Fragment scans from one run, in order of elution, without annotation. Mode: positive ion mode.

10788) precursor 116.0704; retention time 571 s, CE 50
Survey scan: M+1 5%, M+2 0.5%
70.065 100
116.071 23

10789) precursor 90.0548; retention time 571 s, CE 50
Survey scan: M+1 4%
44.049 100
90.055 7

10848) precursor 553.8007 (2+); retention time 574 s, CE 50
115.086 19
127.076 15
127.086 76
143.118 100
155.082 58
187.108 56
197.106 15
226.157 15
228.412 72
234.494 14
397.789 16
835.473 23
920.488 24
936.494 50

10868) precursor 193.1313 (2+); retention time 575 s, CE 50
60.056 4
70.065 100
86.096 17
107.006 2
115.087 3
116.071 5
156.113 5
158.093 3
175.119 15
228.401 7
228.433 8
288.202 8
334.771 2
350.644 2
362.272 3

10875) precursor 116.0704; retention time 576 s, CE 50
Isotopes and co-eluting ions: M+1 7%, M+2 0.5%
70.065 100
116.071 22

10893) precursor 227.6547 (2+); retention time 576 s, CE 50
70.065 100
84.081 15
86.096 6
129.102 4
130.086 4
147.113 5
183.149 7
244.165 7

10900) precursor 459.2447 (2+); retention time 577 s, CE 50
110.060 22
110.096 23
112.112 43
128.071 51
155.118 16
173.129 19
178.559 12
211.148 13
228.424 100
232.059 13
241.154 46
264.945 12
288.428 15
302.170 33
415.254 17
467.236 14
848.818 14

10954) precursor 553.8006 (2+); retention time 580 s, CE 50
120.540 16
127.087 60
143.118 75
155.082 40
185.155 16
187.108 52
228.399 57
228.432 100
342.776 18
499.266 22
567.403 16
821.467 24
835.474 35
936.491 38

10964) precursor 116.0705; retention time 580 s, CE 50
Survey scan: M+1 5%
70.065 100
116.071 21

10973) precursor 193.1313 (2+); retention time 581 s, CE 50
60.056 6
69.070 3
70.065 100
86.096 17
91.054 2
95.060 2
110.071 3
116.071 4
119.049 2
136.076 12
156.113 2
158.093 3
175.119 13
228.418 8
288.204 8

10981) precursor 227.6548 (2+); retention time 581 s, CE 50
70.065 100
84.081 15
86.096 6
129.102 5
130.086 5
147.113 5
183.149 7
244.165 7

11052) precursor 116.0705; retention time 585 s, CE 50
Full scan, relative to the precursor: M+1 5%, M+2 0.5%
70.065 100
116.071 22

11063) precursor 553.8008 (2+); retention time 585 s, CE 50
115.087 25
127.087 69
133.879 19
139.771 15
143.118 100
155.082 56
159.304 17
183.150 19
187.108 49
228.423 42
244.130 19
268.474 15
285.574 16
346.200 15
444.492 15
799.839 17
821.441 25
835.486 33
892.500 21
936.489 67

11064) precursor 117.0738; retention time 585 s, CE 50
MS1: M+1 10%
70.065 31
71.068 100
117.074 24

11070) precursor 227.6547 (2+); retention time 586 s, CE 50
70.065 100
84.081 16
86.096 7
129.102 5
130.086 4
147.113 6
183.149 8
244.166 7

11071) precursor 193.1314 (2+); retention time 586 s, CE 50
60.056 6
69.070 2
70.065 100
86.096 18
110.071 2
116.071 5
156.113 2
158.092 3
175.119 13
288.202 10

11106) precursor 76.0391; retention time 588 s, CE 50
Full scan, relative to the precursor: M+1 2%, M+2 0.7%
50.363 2
76.039 100

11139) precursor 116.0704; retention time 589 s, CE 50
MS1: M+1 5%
70.065 100
116.070 23

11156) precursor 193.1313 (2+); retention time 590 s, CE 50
60.055 5
70.065 100
86.096 16
116.071 3
156.113 3
158.092 3
175.119 15
228.424 5
288.203 12

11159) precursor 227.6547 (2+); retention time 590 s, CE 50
70.065 100
71.069 2
72.081 2
84.044 6
84.081 18
86.096 7
110.071 3
116.070 5
129.102 6
130.086 4
147.113 4
183.150 9
211.144 3
244.165 6

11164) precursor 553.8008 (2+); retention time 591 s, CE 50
115.087 9
127.087 17
129.010 7
143.118 37
152.791 7
155.082 19
187.108 21
197.105 7
226.788 6
228.418 100
392.850 8
413.976 7
835.490 9
936.486 15
937.468 8

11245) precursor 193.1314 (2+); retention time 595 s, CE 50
60.056 6
70.065 100
86.096 17
116.070 4
158.092 3
175.119 14
228.425 5
288.202 11

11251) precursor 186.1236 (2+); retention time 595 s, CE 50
55.054 2
60.056 5
70.065 100
72.081 19
116.070 5
142.098 3
158.092 5
175.118 12
228.408 5
274.187 9

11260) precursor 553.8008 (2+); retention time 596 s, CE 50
127.087 16
228.424 100
229.485 17
583.341 15
672.825 16
715.849 18
1104.746 20

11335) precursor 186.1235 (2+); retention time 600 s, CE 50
60.056 5
70.065 100
72.081 19
116.070 4
158.093 4
175.119 14
228.417 6
274.188 8

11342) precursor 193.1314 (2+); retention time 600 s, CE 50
65.404 5
70.065 100
74.226 6
77.234 7
86.096 14
103.441 5
108.493 6
132.215 6
168.015 6
175.119 10
215.277 6
228.418 38
230.956 6
288.206 7
301.067 6

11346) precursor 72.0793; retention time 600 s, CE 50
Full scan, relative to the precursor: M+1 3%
55.054 100
57.057 15
72.081 94

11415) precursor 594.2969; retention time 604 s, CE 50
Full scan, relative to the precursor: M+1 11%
70.065 100
72.081 65
83.104 42
124.870 41
127.087 45
129.103 40
151.053 41
154.871 37
171.076 54
381.833 42

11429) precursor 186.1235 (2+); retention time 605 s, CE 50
55.172 5
70.065 100
72.081 22
84.081 5
85.862 6
109.412 5
117.996 5
141.385 5
175.118 11
175.919 5
176.965 6
205.102 5
228.401 32
228.434 32
274.187 7
314.583 5
334.204 5
351.977 6

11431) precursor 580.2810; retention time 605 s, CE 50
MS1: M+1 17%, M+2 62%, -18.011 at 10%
70.065 47
72.081 100
79.917 31
124.009 35
127.162 31
159.113 92
187.108 33
222.838 30

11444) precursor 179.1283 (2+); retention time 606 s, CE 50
70.065 100
84.081 34
86.096 22
94.745 3
126.355 3
129.103 7
130.086 16
147.113 14
154.945 3
228.400 10
228.432 15
249.385 4

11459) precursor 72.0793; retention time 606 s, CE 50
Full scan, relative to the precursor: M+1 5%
55.054 100
57.057 15
72.081 95

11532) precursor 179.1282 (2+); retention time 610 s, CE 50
69.070 2
70.065 100
84.081 27
86.096 21
129.102 5
130.086 15
147.112 11
228.417 14

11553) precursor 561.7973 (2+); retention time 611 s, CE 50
127.086 23
141.698 14
143.118 43
155.081 14
171.076 18
183.150 12
187.108 20
228.407 100
228.439 29
325.330 12
901.530 12

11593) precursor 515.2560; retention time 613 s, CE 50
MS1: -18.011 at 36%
70.065 100
84.080 21
158.092 19
259.899 17
515.257 29

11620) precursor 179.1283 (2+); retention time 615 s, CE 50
65.788 5
65.930 4
70.065 100
76.641 5
84.080 24
86.096 25
129.102 6
130.086 18
147.113 12
148.867 4
166.326 4
228.399 26
228.432 43

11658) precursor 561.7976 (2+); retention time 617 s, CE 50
127.086 43
143.118 87
155.081 48
161.821 29
228.409 100
244.129 36
247.767 29
851.473 48
952.496 32
1093.898 35

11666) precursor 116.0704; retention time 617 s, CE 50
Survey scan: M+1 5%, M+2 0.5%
70.065 100
116.070 21

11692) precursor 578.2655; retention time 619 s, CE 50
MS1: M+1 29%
70.065 51
95.203 6
108.110 7
128.808 6
152.756 7
228.395 11
228.425 100
245.112 11

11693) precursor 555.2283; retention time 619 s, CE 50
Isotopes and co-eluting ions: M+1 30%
62.665 11
70.065 41
134.072 12
144.749 11
148.494 11
228.410 100

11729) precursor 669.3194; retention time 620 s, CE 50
71.056 19
77.842 15
86.060 24
140.490 20
228.380 28
228.430 100
228.452 24

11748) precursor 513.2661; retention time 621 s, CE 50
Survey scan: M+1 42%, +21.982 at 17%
56.338 6
59.468 5
70.065 18
76.258 6
86.096 8
102.213 6
228.394 11
228.425 100
273.329 6

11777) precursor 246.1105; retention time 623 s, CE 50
70.065 100
71.068 61

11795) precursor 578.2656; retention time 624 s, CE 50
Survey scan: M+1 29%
70.065 100
245.113 35
496.372 14
564.994 16

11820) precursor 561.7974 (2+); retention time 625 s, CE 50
143.117 22
155.082 20
182.060 16
187.107 16
228.417 100
233.991 16
430.716 13
467.206 14
495.751 15
585.020 13
815.460 14
952.488 28

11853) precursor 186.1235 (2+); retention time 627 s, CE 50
53.407 5
55.020 5
58.748 5
67.880 5
70.065 100
72.081 22
78.070 5
175.119 12
228.424 30
274.189 10
304.640 5

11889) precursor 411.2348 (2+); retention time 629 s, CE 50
115.087 19
127.087 58
155.081 27
170.668 14
187.109 28
197.102 25
198.619 17
206.160 16
228.417 100
283.004 14
319.643 15
491.930 16
550.347 30
671.084 18
793.395 15

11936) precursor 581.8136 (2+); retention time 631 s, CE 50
127.087 12
137.876 6
143.082 24
155.082 9
165.137 7
171.077 16
183.149 13
228.417 100
282.228 6
353.215 8
506.151 7
555.289 12
612.308 30
992.516 9

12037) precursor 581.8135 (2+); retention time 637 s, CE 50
123.025 12
127.086 12
143.082 55
150.557 12
171.077 36
183.148 28
228.406 100
228.438 36
232.531 12
256.808 13
555.290 15
612.304 63
725.399 16
879.460 20
972.938 13
992.514 18

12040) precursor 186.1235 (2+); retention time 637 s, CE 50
55.054 2
60.056 4
70.065 100
71.068 7
72.081 17
116.071 4
158.092 4
175.119 10
228.400 4
228.432 5
274.188 6

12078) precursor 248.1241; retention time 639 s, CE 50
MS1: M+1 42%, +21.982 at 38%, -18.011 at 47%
70.065 52
71.913 43
74.060 100
108.904 45
209.752 52

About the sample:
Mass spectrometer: Thermo Orbitrap Exploris 240
Run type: pooled QC
This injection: material: Bacterial cells
Dataset: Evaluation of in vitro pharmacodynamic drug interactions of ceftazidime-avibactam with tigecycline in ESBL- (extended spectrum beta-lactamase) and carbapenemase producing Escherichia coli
